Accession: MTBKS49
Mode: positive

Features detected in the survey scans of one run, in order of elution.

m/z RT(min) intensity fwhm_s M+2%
444.764 18.09 4.6e1 7 -
400.739 18.09 4.4e1 5 -
270.864 18.09 3.9e1 9 -
652.564 18.09 3.3e1 4 -
710.524 18.09 2.9e1 3 -
502.671 18.09 2.9e1 6 -
475.678 18.09 2.6e1 9 -
743.523 18.09 2.6e1 5 -
112.960 18.10 8.7e1 4 -
480.680 18.10 5.0e1 7 -
487.725 18.10 4.9e1 9 -
440.756 18.10 3.8e1 5 -
345.806 18.10 3.1e1 4 -
628.596 18.10 3.0e1 4 -
142.994 18.10 2.9e1 7 -
775.490 18.10 2.8e1 5 -
638.581 18.10 2.5e1 9 -
398.742 18.10 4.2e1 3 -
549.642 18.10 3.3e1 3 -
690.545 18.10 3.2e1 6 -
337.809 18.10 2.8e1 10 -
401.749 18.11 7.6e1 3 -
296.868 18.11 5.0e1 8 -
760.502 18.11 2.9e1 5 -
843.431 18.11 2.4e1 2 -
399.743 18.12 7.0e1 13 -
443.757 18.12 5.7e1 4 -
117.936 18.12 3.5e1 6 -
708.533 18.12 2.9e1 3 -
709.530 18.12 2.4e1 4 -
255.852 18.13 9.0e1 20 -
302.865 18.13 8.8e1 6 -
405.743 18.13 8.2e1 19 -
379.829 18.13 4.7e1 7 -
489.742 18.13 4.4e1 4 -
285.888 18.13 4.2e1 3 -
291.879 18.13 3.4e1 5 -
826.448 18.13 2.8e1 4 -
720.532 18.13 2.7e1 4 -
551.638 18.13 2.7e1 7 -
